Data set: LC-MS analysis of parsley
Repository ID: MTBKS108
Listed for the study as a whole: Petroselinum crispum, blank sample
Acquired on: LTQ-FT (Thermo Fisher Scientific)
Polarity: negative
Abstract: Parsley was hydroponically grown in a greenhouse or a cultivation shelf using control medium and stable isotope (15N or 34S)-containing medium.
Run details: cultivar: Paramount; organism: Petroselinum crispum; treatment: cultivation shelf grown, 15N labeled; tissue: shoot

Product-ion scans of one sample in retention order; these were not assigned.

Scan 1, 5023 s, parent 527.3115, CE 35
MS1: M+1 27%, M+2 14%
467.3809	999
509.4221	61
510.4109	42

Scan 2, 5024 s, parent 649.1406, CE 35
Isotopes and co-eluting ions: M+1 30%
605.2939	999
585.1597	77
606.3362	74
603.3901	66
559.6844	57
613.7316	46
275.1160	46
589.1997	41
630.6369	37
285.1483	31

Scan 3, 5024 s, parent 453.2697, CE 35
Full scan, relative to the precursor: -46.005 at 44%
407.4348	999
255.2930	171
435.3546	50
409.3060	33
434.6822	22

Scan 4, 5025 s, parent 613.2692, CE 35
351.1812	999
350.1310	244
333.1620	37
419.3510	23
567.2972	23

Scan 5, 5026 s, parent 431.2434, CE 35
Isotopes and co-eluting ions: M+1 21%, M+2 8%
145.0209	999
285.1552	116
163.0661	108
413.2526	91
269.0882	58
385.3467	28

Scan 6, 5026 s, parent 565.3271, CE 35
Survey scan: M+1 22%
505.3000	999
271.0499	64
431.3270	24
547.1508	21

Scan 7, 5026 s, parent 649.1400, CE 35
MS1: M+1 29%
605.2637	999
603.1024	146
631.1415	133
441.5151	53
465.4615	53
409.0486	50
565.2269	48
585.5877	47
631.8305	42
521.5350	35

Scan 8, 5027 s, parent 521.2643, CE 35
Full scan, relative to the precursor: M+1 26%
434.3227	999
433.3587	260
152.9779	77
453.4052	23
485.9280	23
504.0963	22

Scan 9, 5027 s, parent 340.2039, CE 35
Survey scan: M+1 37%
189.0811	999
321.3199	596
322.3655	353
134.9765	250
242.0323	186
324.2769	104
297.1943	96
207.2385	77
136.0858	67
296.0959	58

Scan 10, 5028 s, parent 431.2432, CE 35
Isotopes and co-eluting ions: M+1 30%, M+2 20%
144.9085	999
269.1027	102
285.3020	93
162.9694	87
413.2547	73
385.3703	67
387.2283	35

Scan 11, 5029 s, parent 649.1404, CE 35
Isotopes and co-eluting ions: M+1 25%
605.3766	999
293.0931	68
403.3582	65
580.9244	63
631.0776	59
634.1036	58
611.5404	57
533.1040	46
557.3168	44
431.1071	31

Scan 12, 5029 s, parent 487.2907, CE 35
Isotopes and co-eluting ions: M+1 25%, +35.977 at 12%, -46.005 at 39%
441.0679	999
277.2475	359
471.3831	45

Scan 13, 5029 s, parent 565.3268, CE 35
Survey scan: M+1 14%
505.4294	999
547.1827	82
270.2170	68
269.0594	66
433.0796	33
271.2266	28
563.1996	22

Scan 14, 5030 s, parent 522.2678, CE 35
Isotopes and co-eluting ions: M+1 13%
434.3154	999
433.4446	209
152.9775	56
504.1670	22

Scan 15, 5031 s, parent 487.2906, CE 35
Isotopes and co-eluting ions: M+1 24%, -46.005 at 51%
441.0619	999
277.3300	404

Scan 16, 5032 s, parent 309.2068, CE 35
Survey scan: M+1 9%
291.2054	999
193.0832	108
171.0978	103
155.1277	98
263.2159	41
265.2518	39
137.0341	30
209.1035	29
114.9995	26

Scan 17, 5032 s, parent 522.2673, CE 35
434.2892	999
433.2551	243
152.9215	79

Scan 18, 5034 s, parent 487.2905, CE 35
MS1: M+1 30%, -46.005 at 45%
441.0259	999
471.2669	33
470.3021	26

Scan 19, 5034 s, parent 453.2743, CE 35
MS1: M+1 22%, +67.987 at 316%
255.2435	999
407.3022	228
435.1611	20

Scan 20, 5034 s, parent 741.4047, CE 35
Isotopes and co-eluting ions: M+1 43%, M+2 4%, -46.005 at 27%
705.1290	999
695.3269	945
723.2403	740
687.3747	681
275.2981	368
466.7770	331
461.5608	284
439.2044	261
671.4401	243
697.3934	219

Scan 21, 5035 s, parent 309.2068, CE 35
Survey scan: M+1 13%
291.2423	999
171.0927	96
193.0934	92
155.0341	91
265.2348	47
137.1249	35
263.2985	31
209.0511	20

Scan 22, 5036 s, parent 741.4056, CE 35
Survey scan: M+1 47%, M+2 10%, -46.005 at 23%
505.2734	999
705.1968	958
695.2673	432
653.3770	335
265.2278	220
463.2219	220
655.3846	212
629.4932	201
723.5385	193
661.6019	142

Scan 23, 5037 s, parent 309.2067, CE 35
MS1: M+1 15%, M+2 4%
291.2626	999
193.1066	106
171.1045	91
155.0594	90
137.0742	42
265.2728	39
263.1987	36
115.0622	26

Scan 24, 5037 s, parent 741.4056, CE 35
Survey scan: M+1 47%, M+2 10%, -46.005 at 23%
464.5192	999
696.3845	579
694.6074	571
723.7252	570
677.8065	561
658.1336	527
664.8343	369
492.3295	368
697.3823	346
605.5252	320

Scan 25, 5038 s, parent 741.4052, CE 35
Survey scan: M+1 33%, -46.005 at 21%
695.0676	999
722.9695	448
505.5016	443
423.4425	322
456.9914	235
586.3833	230
311.3205	225
724.7172	178
559.3367	145
645.2468	143

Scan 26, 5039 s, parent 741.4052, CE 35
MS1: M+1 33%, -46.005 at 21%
695.7936	999
723.9631	968
696.6415	882
277.7380	847
505.5244	819
475.0497	736
631.5683	487
578.2027	486
673.7595	413
430.4594	385

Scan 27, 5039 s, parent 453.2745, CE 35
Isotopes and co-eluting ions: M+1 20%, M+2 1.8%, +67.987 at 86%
255.2910	999
256.2642	335
197.0029	26
215.1370	20

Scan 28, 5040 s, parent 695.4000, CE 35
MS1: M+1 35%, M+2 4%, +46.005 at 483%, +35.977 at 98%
677.1271	999
415.4520	692
631.1111	616
209.1483	464
677.9413	290
445.5297	279
659.3741	243
227.2080	210
525.5699	167
649.5322	164

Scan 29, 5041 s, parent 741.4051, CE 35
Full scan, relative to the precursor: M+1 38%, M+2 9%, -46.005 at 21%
696.2070	999
724.3647	911
678.3482	407
488.3931	398
658.1537	347
666.5382	284
725.0031	269
679.3527	220
655.5439	174
412.0447	169

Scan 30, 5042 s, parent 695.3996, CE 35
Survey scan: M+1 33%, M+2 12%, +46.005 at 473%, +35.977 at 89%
677.3899	999
631.1660	628
501.3561	352
209.0752	271
463.4305	157
676.5843	135
249.1383	103
445.1215	94
227.0943	93
649.0358	90

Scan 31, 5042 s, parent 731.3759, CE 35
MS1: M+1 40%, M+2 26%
249.2140	999
209.0437	540
445.2116	229
253.1675	200
695.3406	162
677.4263	118
685.0987	108
227.1183	82
713.7185	79
493.2037	68

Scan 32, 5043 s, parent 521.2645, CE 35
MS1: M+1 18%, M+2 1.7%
433.2850	999
453.3587	87
152.9922	65

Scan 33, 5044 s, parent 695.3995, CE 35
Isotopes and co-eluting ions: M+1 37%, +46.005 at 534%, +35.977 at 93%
677.1057	999
631.0756	534
209.0579	301
445.3870	265
441.4211	210
651.2599	151
648.7065	149
249.1708	138
685.9932	102
677.7890	101

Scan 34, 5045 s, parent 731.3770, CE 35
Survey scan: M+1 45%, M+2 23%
249.2837	999
209.0711	768
687.3667	162
677.0495	126
445.1006	117
695.4337	98
713.3015	80
685.1992	69
427.3629	68
253.1777	63

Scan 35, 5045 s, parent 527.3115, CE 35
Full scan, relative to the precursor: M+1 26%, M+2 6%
467.4464	999
453.4655	63

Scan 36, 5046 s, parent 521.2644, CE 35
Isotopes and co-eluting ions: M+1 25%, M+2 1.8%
433.2991	999
453.3279	153
152.9574	82

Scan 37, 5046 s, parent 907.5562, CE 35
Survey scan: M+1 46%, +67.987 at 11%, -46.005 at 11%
889.3301	999
861.4955	810
793.6120	483
389.1548	483
651.8857	445
453.3682	398
863.2208	394
819.7465	389
576.3595	379
773.7523	345

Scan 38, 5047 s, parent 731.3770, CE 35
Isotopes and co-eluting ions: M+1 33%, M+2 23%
249.2068	999
209.1442	536
677.1437	209
445.1533	188
695.5516	172
485.2049	138
709.3543	63
572.3429	60
684.6230	58
713.5607	56

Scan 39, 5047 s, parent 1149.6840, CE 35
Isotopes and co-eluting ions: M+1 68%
1009.9893	999
1061.6443	660
843.0433	544
763.5258	543
783.3718	409

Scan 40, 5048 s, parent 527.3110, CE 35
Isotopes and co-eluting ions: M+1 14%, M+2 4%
467.4151	999
453.3326	114
509.3969	67

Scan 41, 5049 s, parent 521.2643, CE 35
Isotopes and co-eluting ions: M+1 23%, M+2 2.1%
433.2590	999
453.3420	192
152.9605	94

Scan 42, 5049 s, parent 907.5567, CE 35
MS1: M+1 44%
452.8735	999
845.6236	667
732.7562	667
860.7702	547
669.1620	455
888.6472	405
861.3830	312
865.2900	242
426.2568	233
533.3811	211

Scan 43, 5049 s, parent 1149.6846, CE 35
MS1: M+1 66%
837.6124	999
1131.0483	733
1069.4312	612
571.6434	308
856.5626	266
453.4689	263
1095.3149	180
991.8280	174
950.6720	93

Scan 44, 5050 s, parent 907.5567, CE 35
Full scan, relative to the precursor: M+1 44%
453.3981	999
890.8457	911
452.4343	514
864.7476	467
454.0922	434
899.8040	402
846.2512	374
830.7027	366
255.2833	269
818.1204	217

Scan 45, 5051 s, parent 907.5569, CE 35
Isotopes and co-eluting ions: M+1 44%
453.4841	999
613.0228	285
452.0742	264
452.8134	223
375.1749	154
593.0735	145
889.5956	144
845.3927	113
862.6317	100
454.4784	89

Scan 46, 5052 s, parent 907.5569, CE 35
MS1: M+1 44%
453.2616	999
890.8271	956
857.5660	845
454.1781	674
799.3802	506
822.2785	498
852.7402	493
864.2020	423
889.9719	414
709.7003	329

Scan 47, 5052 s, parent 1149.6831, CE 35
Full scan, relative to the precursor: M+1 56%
1113.4615	999
951.6564	959
1131.8359	897
923.3486	535
1087.5160	440
1032.1223	399
776.5950	363
657.3142	344
448.1776	309
856.3079	256

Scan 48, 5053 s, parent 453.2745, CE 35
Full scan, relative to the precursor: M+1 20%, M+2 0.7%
256.2407	999
255.2795	464
257.2380	301
197.0859	20

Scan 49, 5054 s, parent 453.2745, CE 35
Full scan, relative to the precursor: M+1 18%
255.2596	999

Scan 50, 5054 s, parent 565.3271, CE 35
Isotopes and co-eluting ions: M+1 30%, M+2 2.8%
505.3552	999

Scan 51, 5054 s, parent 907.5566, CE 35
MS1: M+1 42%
453.2541	999
890.0484	369
505.1757	287
821.8248	237
873.7305	208
876.1274	194
658.4004	190
861.9651	179
564.3550	169
623.8840	161

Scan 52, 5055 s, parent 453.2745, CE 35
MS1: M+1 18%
256.2556	999
255.2885	476
257.2526	348
197.0664	29

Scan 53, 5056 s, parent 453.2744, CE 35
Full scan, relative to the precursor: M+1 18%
255.2534	999

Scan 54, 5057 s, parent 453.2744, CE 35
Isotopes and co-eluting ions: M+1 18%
256.2884	999
255.3222	665
257.2645	542
409.4250	26
197.0205	24
215.0059	20

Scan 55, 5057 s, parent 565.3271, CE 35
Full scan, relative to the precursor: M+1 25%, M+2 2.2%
506.3606	999
505.3310	179

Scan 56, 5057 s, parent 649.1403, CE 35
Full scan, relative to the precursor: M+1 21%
605.2735	999
603.2631	275
630.7209	72
602.0920	72
254.2695	66
479.3973	61
631.6329	60
558.9727	55
565.2906	50
342.3489	44

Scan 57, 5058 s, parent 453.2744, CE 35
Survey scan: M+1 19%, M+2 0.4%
255.2643	999
197.0307	22

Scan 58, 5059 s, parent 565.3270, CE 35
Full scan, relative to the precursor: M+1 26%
506.3798	999
505.4908	249

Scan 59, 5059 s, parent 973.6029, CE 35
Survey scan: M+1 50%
453.4746	999
452.8143	102
869.0683	33
889.7535	24
677.3943	24

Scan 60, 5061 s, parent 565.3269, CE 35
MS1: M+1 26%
506.4360	999
505.3846	281

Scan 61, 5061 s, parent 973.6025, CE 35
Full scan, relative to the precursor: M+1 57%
453.3739	999
868.9861	28

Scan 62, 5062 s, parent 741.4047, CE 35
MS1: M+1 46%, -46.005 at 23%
723.2343	999
695.3726	846
505.3954	514
511.4279	287
698.9642	273
665.0728	198
447.4014	193
697.5560	189
704.8639	165
468.5271	154

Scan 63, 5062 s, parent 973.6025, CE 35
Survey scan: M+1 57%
453.3297	999
454.4089	700
928.2799	26
912.8284	25

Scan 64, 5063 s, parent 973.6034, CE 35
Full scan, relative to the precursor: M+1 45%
453.4195	999
452.7379	75

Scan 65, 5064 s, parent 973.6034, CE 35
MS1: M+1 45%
453.4326	999
454.4448	719
890.9652	33

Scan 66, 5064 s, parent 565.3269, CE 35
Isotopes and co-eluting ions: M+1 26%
507.4354	999
506.3976	314
505.6181	108

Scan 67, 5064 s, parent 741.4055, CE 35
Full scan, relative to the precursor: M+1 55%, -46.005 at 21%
576.0432	999
697.7151	960
722.9164	939
583.5699	828
292.3169	730
723.6581	723
411.1240	691
695.3837	667
277.1678	626
657.0811	612

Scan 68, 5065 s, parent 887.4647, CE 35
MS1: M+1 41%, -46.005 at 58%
803.4290	999
585.4557	612
589.3759	537
644.4547	428
733.7565	320
663.4937	262
556.4562	221
850.5594	207
841.0815	203
369.1664	202

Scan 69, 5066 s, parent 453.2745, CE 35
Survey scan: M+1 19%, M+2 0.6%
255.2850	999
256.2498	337
215.0536	21
197.0959	20

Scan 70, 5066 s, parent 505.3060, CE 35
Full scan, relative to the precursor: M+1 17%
279.2741	999

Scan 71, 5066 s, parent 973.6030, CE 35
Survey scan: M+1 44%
453.3183	999
454.4473	569
897.2197	48
854.6011	43
544.3129	35
928.6252	35

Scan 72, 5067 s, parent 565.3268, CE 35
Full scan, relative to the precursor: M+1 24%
507.4656	999
505.4417	133
521.3316	26

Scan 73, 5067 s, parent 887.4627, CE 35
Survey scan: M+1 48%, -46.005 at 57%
841.6885	999
843.2193	702
766.6269	568
851.4158	552
674.4166	535
755.2210	335
841.0543	334
747.5088	296
819.6152	287
868.3390	275

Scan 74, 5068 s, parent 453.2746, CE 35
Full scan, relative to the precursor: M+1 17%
255.2967	999
256.2791	297
197.1391	24

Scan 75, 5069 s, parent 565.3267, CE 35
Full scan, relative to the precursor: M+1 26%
507.3841	999
506.4138	197
505.3729	73

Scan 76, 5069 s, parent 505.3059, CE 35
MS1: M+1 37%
279.2606	999
225.0679	28

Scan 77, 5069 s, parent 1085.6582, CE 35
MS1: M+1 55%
1065.6561	999
1053.6223	596
1023.4266	374
841.8392	270
420.7159	249
1031.6487	119
897.8248	98

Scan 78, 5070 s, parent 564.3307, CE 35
269.1060	999
270.0640	885
432.2354	441
518.4017	265
271.2641	176
447.4257	163
227.2436	148
371.2072	122
550.3506	115
369.0496	111

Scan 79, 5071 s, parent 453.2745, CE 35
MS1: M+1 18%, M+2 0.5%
255.3057	999
256.2684	422
197.0231	22

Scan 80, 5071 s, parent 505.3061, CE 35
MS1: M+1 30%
279.2796	999

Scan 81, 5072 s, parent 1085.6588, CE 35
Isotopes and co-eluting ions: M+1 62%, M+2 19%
829.5676	999
939.4706	851
969.2404	723
1022.0194	672
607.3959	613
833.6393	579
1029.1494	473
813.4845	285
736.6509	239
891.6696	217

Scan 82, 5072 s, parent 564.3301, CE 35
270.0916	999
269.1039	757
519.9284	195
547.6962	167
443.1492	149
432.1554	110
444.3577	101
270.9558	100
537.4925	81
372.1599	72

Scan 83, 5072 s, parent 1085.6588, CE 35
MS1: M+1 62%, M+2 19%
833.8702	999
1039.8198	973
1042.3601	936
834.8546	537
776.1488	405
908.4380	315
505.6124	272
565.3062	272
959.3779	237
1036.6450	162

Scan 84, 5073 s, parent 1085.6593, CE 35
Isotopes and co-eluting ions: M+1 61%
1067.8016	999
951.7025	889
916.9775	807
602.9962	617
1051.7473	580
887.7709	565
671.1501	395
804.7292	381
722.1476	347
987.8293	203

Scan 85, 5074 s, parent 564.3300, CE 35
269.1594	999
269.9498	397
432.2663	279
504.3936	244
527.2159	241
456.3488	219
546.3652	215
480.8461	180
182.1627	93
268.1279	92

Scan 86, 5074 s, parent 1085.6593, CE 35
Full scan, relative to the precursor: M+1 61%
859.6251	999
804.6360	290
905.9922	241
624.4349	188
679.6537	163
894.6764	154
834.0055	99

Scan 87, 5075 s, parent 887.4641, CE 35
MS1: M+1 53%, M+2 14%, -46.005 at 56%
841.6838	999
851.8099	719
801.0031	618
870.5531	592
745.3674	496
557.3435	395
631.6287	365
829.3802	280
803.0967	238
616.1963	188

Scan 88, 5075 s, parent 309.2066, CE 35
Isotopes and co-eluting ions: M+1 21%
291.2863	999
209.1692	482
265.3103	40

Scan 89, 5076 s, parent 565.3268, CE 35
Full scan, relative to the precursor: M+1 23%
505.3738	999

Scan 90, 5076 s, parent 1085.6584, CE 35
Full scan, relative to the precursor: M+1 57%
1072.4006	999
833.7728	909
992.3352	540
563.3573	538
566.2926	246
1059.1362	246
1017.9298	192

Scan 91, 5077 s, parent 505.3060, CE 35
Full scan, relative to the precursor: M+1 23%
279.3006	999
280.2893	442
225.1499	27

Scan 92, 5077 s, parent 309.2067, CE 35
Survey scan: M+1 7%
291.2910	999
209.1266	502
265.2698	33

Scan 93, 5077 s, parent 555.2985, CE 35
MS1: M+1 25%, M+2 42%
505.3896	999
493.7742	185
538.2131	179
311.3865	133
277.3105	122
553.7961	108
511.4238	75
523.2313	67
537.3254	55
261.2923	50

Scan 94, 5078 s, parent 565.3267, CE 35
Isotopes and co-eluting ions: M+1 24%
505.3745	999

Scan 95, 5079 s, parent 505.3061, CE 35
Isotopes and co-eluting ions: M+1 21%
279.2919	999
280.2803	469
225.1111	31
243.0770	22

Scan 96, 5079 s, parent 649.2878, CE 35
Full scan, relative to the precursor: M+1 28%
565.3184	999
605.3104	989
505.4411	182
631.7255	78
630.8814	65
561.3973	56
313.0473	47
325.2065	32
607.2733	29
269.3056	29

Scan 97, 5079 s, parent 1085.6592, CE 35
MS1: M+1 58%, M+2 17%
359.2328	999
1027.3516	785
795.3923	680
1051.5599	188
1043.2080	135

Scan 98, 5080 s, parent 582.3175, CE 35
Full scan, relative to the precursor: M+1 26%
505.3911	999
564.3490	217
444.3121	83
433.2968	77
563.4651	72
537.1049	70
281.1078	51
520.5482	47
546.5493	35
429.0809	30

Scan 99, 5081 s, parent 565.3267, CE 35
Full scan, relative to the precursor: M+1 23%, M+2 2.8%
505.3447	999

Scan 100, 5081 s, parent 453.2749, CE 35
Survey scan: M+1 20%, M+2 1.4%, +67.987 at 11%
255.2919	999
407.4180	99
196.9886	20
